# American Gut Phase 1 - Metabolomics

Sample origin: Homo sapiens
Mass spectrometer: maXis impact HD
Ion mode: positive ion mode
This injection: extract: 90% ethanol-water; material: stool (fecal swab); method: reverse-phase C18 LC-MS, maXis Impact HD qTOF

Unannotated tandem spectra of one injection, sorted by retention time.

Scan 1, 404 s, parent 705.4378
87.0450 [0.02]
99.0471 [0.01]
133.0854 [0.02]
133.1135 [0.01]
142.0994 [0.02]
144.0775 [0.01]
151.0869 [0.02]
177.1109 [0.02]
179.1805 [0.01]
184.0748 [0.02]
211.1496 [0.02]
227.1981 [0.04]
228.2049 [0.03]
259.1420 [0.01]
361.7145 [0.01]
374.2583 [0.01]
440.2495 [0.01]
448.2919 [0.01]
583.3667 [0.01]
645.4262 [0.02]
670.7026 [0.02]
701.4845 [0.03]
702.3860 [0.02]
702.4980 [0.04]
703.0356 [0.02]
703.4548 [0.02]
703.5040 [0.05]
705.4409 [1.00]

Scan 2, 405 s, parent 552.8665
133.0854 [0.12]
143.0297 [0.08]
147.0942 [0.09]
166.0712 [0.08]
177.1117 [0.25]
210.1194 [0.16]
227.2010 [0.73]
228.2087 [0.16]
228.2327 [0.11]
243.1608 [0.08]
255.1160 [0.09]
255.2327 [1.00]
256.2360 [0.31]
257.2448 [0.28]
259.1682 [0.08]
315.7184 [0.08]
371.2329 [0.10]
414.0738 [0.10]
420.1923 [0.09]
433.2554 [0.10]
495.2773 [0.12]
533.3563 [0.08]
537.4659 [0.08]
549.8368 [0.14]
550.0725 [0.08]
550.8472 [0.09]
551.2648 [0.39]
552.8640 [0.33]

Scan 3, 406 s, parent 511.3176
85.0989 [0.03]
89.0592 [0.08]
95.0861 [0.03]
97.1028 [0.02]
109.0975 [0.02]
114.0849 [0.03]
117.0903 [0.08]
133.0851 [0.08]
166.0913 [0.04]
175.1308 [0.04]
209.1893 [0.05]
210.1128 [0.03]
211.2020 [0.03]
227.2025 [0.06]
255.2321 [0.57]
256.2013 [0.02]
256.2341 [0.13]
256.2749 [0.03]
257.2387 [0.04]
271.1938 [0.03]
394.2201 [0.03]
395.7525 [0.03]
396.2828 [0.02]
447.2907 [0.03]
500.3260 [0.03]
508.8402 [0.05]
509.3557 [0.03]
511.3196 [1.00]

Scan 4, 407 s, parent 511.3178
87.0442 [0.02]
89.0590 [0.07]
97.1013 [0.02]
109.0999 [0.02]
117.0903 [0.03]
133.0850 [0.04]
166.0884 [0.02]
177.1143 [0.02]
188.0996 [0.02]
210.1194 [0.03]
211.2069 [0.03]
221.1362 [0.02]
227.2016 [0.06]
228.2024 [0.03]
255.2327 [0.65]
256.2338 [0.13]
293.2080 [0.02]
293.7155 [0.02]
376.1477 [0.02]
377.2104 [0.02]
395.2281 [0.02]
500.3275 [0.04]
500.8419 [0.03]
508.2915 [0.02]
508.8430 [0.02]
509.3092 [0.04]
509.3437 [0.03]
511.3188 [1.00]

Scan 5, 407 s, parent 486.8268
85.1002 [0.03]
87.0437 [0.02]
89.0601 [0.08]
102.0676 [0.04]
109.0926 [0.02]
131.0730 [0.02]
133.0836 [0.11]
137.1290 [0.02]
177.1129 [0.08]
199.1337 [0.03]
210.1239 [0.02]
219.0016 [0.02]
221.1314 [0.03]
255.2320 [1.00]
256.2345 [0.11]
257.2382 [0.04]
293.2458 [0.03]
352.2002 [0.02]
373.2196 [0.02]
377.2233 [0.02]
383.2925 [0.02]
387.3043 [0.04]
405.4146 [0.02]
413.2871 [0.03]
454.9614 [0.02]
478.3086 [0.05]
479.3187 [0.04]
485.2921 [0.04]

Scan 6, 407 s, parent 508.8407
89.0581 [0.10]
95.0839 [0.05]
121.0992 [0.03]
130.0840 [0.03]
133.0846 [0.03]
144.0789 [0.04]
189.1064 [0.04]
191.1423 [0.03]
211.2036 [0.05]
219.1219 [0.05]
227.2014 [0.19]
241.1001 [0.03]
243.1493 [0.03]
255.1082 [0.03]
255.2314 [1.00]
256.2352 [0.15]
276.1570 [0.03]
304.2264 [0.03]
311.1694 [0.03]
327.2292 [0.03]
333.1954 [0.03]
337.2260 [0.03]
337.7260 [0.03]
395.2283 [0.04]
500.3226 [0.03]
506.4182 [0.04]
507.2957 [0.12]
508.8402 [0.05]

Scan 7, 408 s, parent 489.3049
80.0550 [0.01]
85.1011 [0.02]
89.0605 [0.02]
114.1392 [0.01]
123.1187 [0.02]
133.0853 [0.05]
135.1154 [0.02]
147.1345 [0.02]
188.1113 [0.02]
211.2043 [0.05]
227.1997 [0.01]
254.1418 [0.01]
255.2321 [0.45]
256.2384 [0.07]
260.2569 [0.01]
293.2489 [0.02]
315.2190 [0.02]
373.7079 [0.01]
377.2203 [0.01]
413.2909 [0.02]
469.3181 [0.01]
478.3139 [0.03]
485.3234 [0.02]
486.8305 [0.02]
487.2826 [0.01]
487.3305 [0.10]
487.3628 [0.11]
489.3038 [1.00]

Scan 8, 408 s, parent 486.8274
89.0590 [0.15]
97.0673 [0.03]
102.9184 [0.03]
116.9625 [0.03]
130.0257 [0.03]
133.0853 [0.08]
155.0910 [0.03]
177.1104 [0.08]
179.0906 [0.03]
188.1032 [0.05]
211.2014 [0.03]
212.2074 [0.03]
221.1404 [0.05]
248.2153 [0.03]
255.2321 [1.00]
256.2362 [0.26]
265.1606 [0.03]
271.1906 [0.03]
337.7270 [0.03]
377.2110 [0.03]
394.3432 [0.03]
421.2425 [0.04]
467.2826 [0.03]
478.3227 [0.09]
479.3076 [0.04]
484.3507 [0.03]
485.2570 [0.03]
485.2854 [0.03]

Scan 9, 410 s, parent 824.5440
255.2340 [0.03]
256.2333 [0.01]
595.3286 [0.03]
820.5927 [0.02]
824.5438 [1.00]

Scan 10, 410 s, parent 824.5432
255.2336 [0.03]
256.2348 [0.02]
595.3303 [0.02]
820.5921 [0.01]
821.5974 [0.01]
824.5444 [1.00]

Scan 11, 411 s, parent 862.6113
87.0430 [0.02]
89.0594 [0.04]
131.0713 [0.02]
133.0861 [0.07]
147.1208 [0.01]
177.1103 [0.07]
221.1410 [0.02]
255.1723 [0.01]
255.2332 [1.00]
256.2383 [0.18]
300.2636 [0.01]
343.2870 [0.01]
387.3098 [0.01]
481.2554 [0.02]
639.3675 [0.02]
735.4737 [0.01]
772.4080 [0.01]
779.5057 [0.02]
780.5214 [0.02]
783.5818 [0.01]
801.5479 [0.02]
845.5938 [0.03]
846.5882 [0.03]
859.4852 [0.01]
859.5457 [0.02]
860.1714 [0.01]
860.5768 [0.01]
862.6101 [0.50]

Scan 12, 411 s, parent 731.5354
87.0438 [0.01]
89.0592 [0.06]
133.0856 [0.06]
177.1122 [0.02]
255.2319 [1.00]
256.2353 [0.19]
257.2365 [0.02]
507.2769 [0.02]
713.5034 [0.07]
714.5074 [0.03]
731.5348 [0.20]

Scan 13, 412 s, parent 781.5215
551.3067 [0.01]
779.5142 [1.00]
781.5200 [0.11]

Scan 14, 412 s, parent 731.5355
89.0589 [0.05]
133.0859 [0.06]
177.1116 [0.02]
221.1408 [0.01]
255.2319 [1.00]
256.2350 [0.16]
257.2367 [0.02]
299.2594 [0.01]
507.2767 [0.02]
713.5060 [0.13]
714.5059 [0.04]
731.5350 [0.35]

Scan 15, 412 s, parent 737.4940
507.2770 [0.01]
735.4877 [1.00]
737.4938 [0.11]

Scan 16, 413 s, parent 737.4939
507.2760 [0.01]
735.4869 [1.00]
737.4949 [0.11]

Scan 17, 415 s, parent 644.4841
89.0591 [0.04]
133.0855 [0.05]
177.1129 [0.02]
255.2320 [1.00]
256.2355 [0.19]
257.2376 [0.02]
419.2247 [0.02]
625.4526 [0.13]
626.4578 [0.04]
642.4790 [0.42]
644.4831 [0.04]

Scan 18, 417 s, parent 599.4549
89.0596 [0.02]
133.0851 [0.05]
177.1101 [0.01]
255.2319 [1.00]
256.2351 [0.16]
257.2361 [0.02]
375.1982 [0.02]
581.4258 [0.14]
582.4289 [0.05]
583.4368 [0.01]
599.4558 [0.12]

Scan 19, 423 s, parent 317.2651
83.0845 [0.09]
177.1657 [0.09]
179.1078 [0.05]
228.0925 [0.07]
238.2242 [0.10]
255.1721 [0.06]
255.2297 [1.00]
256.2294 [0.12]
259.1749 [0.06]
277.2037 [0.08]
278.2261 [0.05]
296.9103 [0.05]

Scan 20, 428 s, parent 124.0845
83.0574 [0.03]
107.0574 [0.03]
124.0864 [1.00]

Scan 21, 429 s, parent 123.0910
95.0583 [0.15]
107.0660 [0.23]
123.0919 [1.00]

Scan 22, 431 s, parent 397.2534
115.9645 [0.05]
194.1004 [0.11]
197.0833 [0.07]
207.1422 [0.05]
273.2229 [0.07]
323.1100 [0.06]
339.2091 [0.05]
352.3611 [0.06]
353.3654 [0.06]
354.2807 [0.05]
395.2089 [0.07]
397.2565 [1.00]

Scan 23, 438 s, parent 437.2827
98.9836 [0.47]
147.1156 [0.06]
155.1853 [0.07]
176.0609 [0.03]
177.1147 [0.04]
177.1468 [0.04]
178.1276 [0.04]
183.1192 [0.04]
199.1702 [0.09]
212.1243 [0.03]
223.0296 [0.03]
236.9120 [0.03]
240.0490 [0.03]
242.2808 [0.05]
267.1692 [0.05]
269.2436 [0.05]
317.2410 [0.05]
318.2433 [0.03]
335.1614 [0.03]
349.1815 [0.03]
359.1136 [0.03]
372.8158 [0.04]
377.2595 [0.07]
410.0470 [0.04]
435.1110 [0.05]
435.2480 [0.03]
435.3081 [0.12]
437.2887 [1.00]

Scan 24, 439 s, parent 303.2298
107.0830 [0.08]
177.1359 [0.06]
199.0765 [0.10]
212.2413 [0.11]
262.8460 [0.10]
265.2405 [0.06]
303.2326 [1.00]

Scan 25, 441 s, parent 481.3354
87.0427 [0.04]
89.0586 [0.11]
102.0681 [0.02]
109.0995 [0.02]
123.1173 [0.02]
132.0741 [0.02]
133.0856 [0.24]
155.0987 [0.02]
177.1124 [0.10]
178.1163 [0.03]
200.1703 [0.02]
221.1407 [0.06]
234.0598 [0.02]
239.2352 [0.04]
243.1513 [0.02]
253.0953 [0.02]
283.2304 [0.05]
283.2634 [1.00]
284.2650 [0.21]
285.2727 [0.02]
333.1834 [0.03]
337.1055 [0.02]
351.2067 [0.02]
373.7387 [0.02]
374.2587 [0.02]
459.1219 [0.02]
478.3892 [0.03]
479.2659 [0.02]

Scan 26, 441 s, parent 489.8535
85.1009 [0.03]
89.0577 [0.10]
97.0647 [0.03]
133.0864 [0.07]
169.1614 [0.03]
171.1345 [0.03]
177.1129 [0.06]
195.1800 [0.03]
213.0764 [0.04]
239.2377 [0.07]
240.2399 [0.03]
241.7721 [0.06]
255.2301 [0.03]
265.1780 [0.03]
278.2434 [0.03]
283.2177 [0.09]
283.2617 [1.00]
284.2659 [0.21]
285.2594 [0.04]
333.1905 [0.03]
355.2606 [0.03]
370.7397 [0.04]
375.2072 [0.04]
416.3427 [0.03]
437.3093 [0.03]
469.3246 [0.03]
487.3507 [0.06]
488.2982 [0.11]

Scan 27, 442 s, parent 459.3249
80.0548 [0.03]
81.0685 [0.03]
83.0859 [0.03]
85.0973 [0.03]
87.0448 [0.04]
89.0605 [0.23]
102.0680 [0.03]
124.0867 [0.05]
133.0833 [0.29]
168.1028 [0.02]
171.1439 [0.04]
175.1441 [0.03]
177.1123 [0.10]
190.9046 [0.03]
213.1469 [0.03]
215.0629 [0.03]
221.1373 [0.04]
239.1509 [0.03]
240.2407 [0.03]
283.1951 [0.03]
283.2626 [1.00]
284.2739 [0.08]
309.1738 [0.03]
309.2005 [0.04]
309.2725 [0.03]
325.2096 [0.03]
372.2303 [0.03]
457.3553 [0.03]

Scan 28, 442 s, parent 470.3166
83.0866 [0.04]
89.0611 [0.14]
95.0847 [0.05]
98.0323 [0.05]
101.0622 [0.08]
109.0872 [0.05]
110.1040 [0.05]
111.1120 [0.04]
123.1152 [0.04]
127.1156 [0.04]
133.0857 [0.09]
144.0819 [0.07]
166.0905 [0.09]
172.0716 [0.06]
175.1497 [0.06]
210.1161 [0.04]
239.2384 [0.13]
280.2517 [0.06]
283.2631 [1.00]
284.2676 [0.26]
284.8144 [0.06]
285.2723 [0.06]
377.2117 [0.06]
427.2446 [0.04]
438.2519 [0.04]
442.3120 [0.04]
467.7821 [0.06]
468.5547 [0.07]

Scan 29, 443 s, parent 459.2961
83.0842 [0.04]
89.0579 [0.12]
109.0975 [0.01]
111.0677 [0.02]
127.1493 [0.02]
133.0846 [0.15]
134.0884 [0.01]
155.0816 [0.01]
166.0908 [0.01]
177.1115 [0.07]
190.1158 [0.01]
199.1743 [0.01]
200.1736 [0.01]
219.1171 [0.01]
221.1412 [0.02]
232.1259 [0.02]
239.2381 [0.02]
243.1572 [0.02]
267.3081 [0.01]
283.2174 [0.02]
283.2631 [0.50]
284.2631 [0.07]
285.2688 [0.02]
327.2912 [0.02]
391.0668 [0.02]
428.2136 [0.02]
455.6944 [0.01]
459.2927 [1.00]

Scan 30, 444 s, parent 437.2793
89.0585 [0.11]
93.0678 [0.04]
96.0839 [0.04]
98.9846 [0.18]
116.9986 [0.07]
123.1128 [0.03]
125.0855 [0.06]
153.0664 [0.05]
165.1609 [0.03]
175.0989 [0.03]
176.1002 [0.03]
177.1135 [0.15]
179.1767 [0.04]
203.1284 [0.05]
220.1178 [0.05]
232.1441 [0.04]
239.2350 [0.07]
283.2617 [0.59]
284.2641 [0.08]
285.2426 [0.05]
302.2917 [0.04]
317.2450 [0.05]
318.6950 [0.04]
326.7402 [0.04]
348.4105 [0.03]
377.2624 [0.12]
435.3223 [0.08]
437.2831 [1.00]

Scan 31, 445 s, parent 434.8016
83.0871 [0.09]
86.1052 [0.11]
89.0579 [0.24]
98.9862 [0.24]
116.9938 [0.12]
124.0508 [0.08]
131.0692 [0.08]
133.0852 [0.23]
144.0658 [0.08]
157.9943 [0.07]
171.1427 [0.10]
177.1116 [0.16]
191.1441 [0.07]
191.9870 [0.10]
196.0869 [0.13]
221.1424 [0.07]
239.2383 [0.17]
257.1540 [0.15]
266.0179 [0.07]
283.2636 [1.00]
284.2688 [0.10]
322.2420 [0.07]
326.1637 [0.06]
377.2676 [0.08]
387.3347 [0.09]
411.2669 [0.07]
417.1478 [0.09]
419.2244 [0.09]

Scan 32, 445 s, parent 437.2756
87.0412 [0.11]
98.9846 [1.00]
113.1086 [0.09]
116.9914 [0.10]
133.0870 [0.13]
165.0423 [0.17]
179.1839 [0.13]
191.1859 [0.10]
235.2407 [0.11]
249.1912 [0.10]
259.2405 [0.09]
267.1654 [0.13]
280.0681 [0.21]
283.2675 [0.31]
317.2418 [0.12]
343.1596 [0.09]
373.2140 [0.09]
377.2709 [0.17]
377.4312 [0.08]
378.3346 [0.13]
378.7813 [0.08]
378.8914 [0.09]
391.3332 [0.10]
399.2345 [0.11]
417.3088 [0.16]
417.3359 [0.12]
418.3262 [0.25]
435.2763 [0.15]

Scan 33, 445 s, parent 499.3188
95.0838 [0.08]
133.0858 [0.06]
137.1057 [0.09]
137.1296 [0.07]
153.0001 [0.06]
162.0676 [0.07]
177.1287 [0.07]
179.1774 [0.04]
185.1342 [0.05]
187.1126 [0.07]
239.2399 [0.08]
261.2604 [0.07]
283.2671 [0.05]
288.9536 [0.06]
300.2774 [0.05]
321.2713 [0.05]
330.2534 [0.06]
357.2726 [0.07]
382.3098 [0.05]
393.3029 [0.04]
425.2920 [0.11]
436.3231 [0.06]
445.3118 [0.08]
461.4004 [0.06]
496.3833 [0.08]
496.7397 [0.04]
497.3477 [0.23]
499.3262 [1.00]

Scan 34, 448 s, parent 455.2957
197.9227 [0.13]
309.1390 [0.11]
374.0078 [0.06]
437.3408 [0.11]
445.1976 [0.07]
452.4033 [0.08]
452.5179 [0.05]
452.8326 [0.05]
453.3360 [0.09]
455.2964 [1.00]

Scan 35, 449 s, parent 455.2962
109.0986 [0.06]
133.0818 [0.11]
140.0740 [0.14]
157.1032 [0.10]
162.8977 [0.08]
175.1468 [0.06]
233.0042 [0.07]
238.0851 [0.06]
274.2334 [0.10]
398.1925 [0.05]
410.1656 [0.08]
429.3160 [0.05]
430.2450 [0.06]
439.1479 [0.06]
441.3405 [0.06]
452.5119 [0.10]
453.3156 [0.17]
453.3625 [0.07]
453.3875 [0.07]
455.2961 [1.00]

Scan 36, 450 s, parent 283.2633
82.0280 [0.03]
86.0347 [0.03]
208.8918 [0.02]
224.1602 [0.02]
229.0929 [0.02]
237.8693 [0.02]
238.2555 [0.02]
240.2735 [0.03]
259.8795 [0.02]
281.2549 [0.02]
283.2648 [1.00]

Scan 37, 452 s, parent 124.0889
83.0602 [0.05]
124.0873 [1.00]

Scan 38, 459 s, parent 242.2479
83.0852 [0.09]
85.1008 [0.04]
139.1463 [0.06]
158.0710 [0.04]
170.0705 [0.06]
182.1077 [0.03]
188.7964 [0.05]
196.2058 [0.05]
210.2243 [0.05]
210.9508 [0.04]
212.1502 [0.03]
224.2350 [0.04]
242.2497 [1.00]

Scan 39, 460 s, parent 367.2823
133.0989 [0.05]
143.0834 [0.05]
228.9637 [0.05]
285.0082 [0.06]
289.9048 [0.05]
310.1569 [0.06]
365.2915 [0.10]
367.2798 [1.00]

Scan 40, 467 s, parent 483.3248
88.0471 [0.08]
89.0565 [0.09]
133.1009 [0.08]
135.1154 [0.06]
144.1059 [0.08]
177.0922 [0.07]
178.1119 [0.07]
216.1235 [0.07]
227.1305 [0.08]
240.8932 [0.09]
265.2603 [0.07]
276.2732 [0.08]
279.2951 [0.08]
313.2629 [0.06]
314.1802 [0.08]
361.3083 [0.07]
365.1808 [0.06]
367.3907 [0.07]
411.2103 [0.06]
423.3160 [0.10]
423.3493 [0.06]
438.2563 [0.07]
440.3181 [0.06]
454.3230 [0.07]
481.2690 [0.18]
481.3470 [1.00]
481.5188 [0.06]
483.3280 [0.84]

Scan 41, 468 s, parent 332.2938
82.0638 [0.48]
91.0539 [1.00]
138.1245 [0.41]
152.1125 [0.82]
195.1184 [0.52]
202.1109 [0.43]
207.1242 [0.52]
210.0808 [0.56]
233.8784 [0.33]
236.8772 [0.39]
240.2678 [0.43]
250.0817 [0.39]
285.8309 [0.41]
308.8949 [0.44]
329.1358 [0.43]
330.2774 [0.57]

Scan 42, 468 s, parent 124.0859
83.0611 [0.02]
84.0649 [0.03]
124.0867 [1.00]

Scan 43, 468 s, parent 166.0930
83.0610 [0.05]
84.0431 [0.11]
124.0869 [1.00]
125.0780 [0.08]
125.0939 [0.08]
133.0670 [0.07]

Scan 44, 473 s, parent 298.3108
85.0642 [0.05]
123.1196 [0.05]
200.8487 [0.04]
210.1326 [0.09]
251.0878 [0.05]
256.2646 [0.27]
257.2522 [0.05]
263.1467 [0.05]
275.2170 [0.08]
279.2281 [0.13]
296.2920 [0.14]
296.3282 [0.06]
298.3129 [1.00]

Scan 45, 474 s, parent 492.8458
87.0461 [0.03]
89.0591 [0.12]
95.0836 [0.02]
98.9809 [0.02]
99.0685 [0.02]
109.0999 [0.06]
117.0548 [0.02]
132.8840 [0.04]
133.0835 [0.14]
135.1178 [0.03]
150.1409 [0.02]
163.9179 [0.02]
166.0901 [0.02]
167.0925 [0.02]
171.1340 [0.02]
177.1118 [0.12]
199.1284 [0.05]
221.1369 [0.03]
222.1449 [0.02]
267.2656 [0.05]
276.1549 [0.03]
311.2928 [1.00]
312.2989 [0.21]
313.2971 [0.03]
351.7106 [0.03]
427.2702 [0.03]
444.8410 [0.02]
484.8358 [0.06]

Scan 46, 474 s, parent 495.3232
81.0732 [0.01]
87.0419 [0.01]
89.0580 [0.10]
90.0594 [0.01]
98.9828 [0.01]
102.0692 [0.02]
133.0854 [0.07]
155.1420 [0.01]
175.0967 [0.01]
177.1129 [0.03]
210.1206 [0.01]
214.1475 [0.01]
221.1378 [0.02]
258.1571 [0.01]
267.2802 [0.01]
309.1938 [0.01]
311.2500 [0.02]
311.2946 [0.38]
312.2978 [0.12]
391.2005 [0.01]
415.2597 [0.01]
416.2779 [0.01]
465.4765 [0.01]
474.3355 [0.01]
484.3384 [0.02]
492.8684 [0.01]
493.3472 [0.01]
495.3229 [1.00]

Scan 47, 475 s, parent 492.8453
85.0931 [0.04]
87.0438 [0.04]
89.0584 [0.10]
95.0840 [0.06]
109.1005 [0.18]
111.9334 [0.06]
121.1026 [0.06]
133.0876 [0.32]
145.0661 [0.04]
175.0938 [0.04]
177.1144 [0.06]
188.1030 [0.06]
211.1246 [0.04]
218.9126 [0.06]
267.2710 [0.13]
283.1677 [0.05]
311.2930 [1.00]
312.2956 [0.27]
313.9301 [0.06]
315.1971 [0.04]
378.3037 [0.06]
459.7737 [0.04]
476.8817 [0.06]
484.3228 [0.05]
491.3308 [0.04]

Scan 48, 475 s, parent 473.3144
87.0434 [0.04]
89.0591 [0.24]
95.0873 [0.04]
99.1164 [0.03]
115.1138 [0.03]
131.0683 [0.03]
133.0853 [0.22]
175.8227 [0.03]
177.1114 [0.14]
178.1193 [0.05]
219.1223 [0.05]
221.1383 [0.07]
239.2238 [0.05]
254.8783 [0.03]
265.1646 [0.09]
267.2686 [0.07]
270.1036 [0.03]
283.1748 [0.03]
311.2344 [0.03]
311.2953 [0.83]
312.3012 [0.21]
318.1914 [0.03]
371.2290 [0.03]
413.2973 [0.03]
413.8286 [0.03]
470.3276 [0.03]
471.3290 [0.05]
473.3080 [1.00]

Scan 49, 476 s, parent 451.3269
89.0594 [0.20]
98.9833 [0.02]
111.0808 [0.02]
123.1079 [0.03]
133.0858 [0.15]
149.1293 [0.02]
171.1376 [0.02]
175.0999 [0.04]
177.1133 [0.10]
183.1728 [0.06]
219.1241 [0.04]
221.1367 [0.03]
239.1386 [0.03]
265.1583 [0.03]
267.2693 [0.08]
309.1901 [0.03]
311.2932 [1.00]
312.2673 [0.04]
312.3015 [0.16]
313.2866 [0.03]
328.2000 [0.02]
353.2069 [0.02]
397.2339 [0.02]
418.3835 [0.02]
448.2977 [0.03]

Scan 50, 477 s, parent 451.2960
83.0867 [0.12]
89.0602 [0.14]
92.0654 [0.06]
98.9833 [0.05]
133.0904 [0.12]
177.1125 [0.18]
178.9467 [0.08]
221.0760 [0.05]
237.1382 [0.08]
256.2012 [0.05]
267.2729 [0.07]
311.2944 [0.82]
312.3018 [0.35]
351.3315 [0.09]
375.1079 [0.05]
409.1580 [0.08]
433.3418 [0.05]
437.3169 [0.12]
448.7864 [0.07]
451.2928 [1.00]

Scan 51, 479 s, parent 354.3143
75.0240 [0.05]
77.0036 [0.04]
93.0371 [0.04]
95.0155 [0.16]
95.0844 [0.04]
109.0996 [0.03]
111.0621 [0.03]
113.0823 [0.05]
117.0504 [0.04]
117.0752 [0.12]
131.0840 [0.05]
137.0939 [0.03]
145.1032 [0.04]
147.0837 [0.10]
155.1168 [0.05]
181.1937 [0.03]
243.2104 [0.03]
313.2593 [0.03]
313.2905 [0.18]
314.2976 [0.10]
315.2973 [0.04]
331.3033 [1.00]
332.3010 [0.13]
333.3205 [0.06]
349.3193 [0.04]
350.3142 [0.03]
352.3553 [0.05]
354.3170 [0.36]
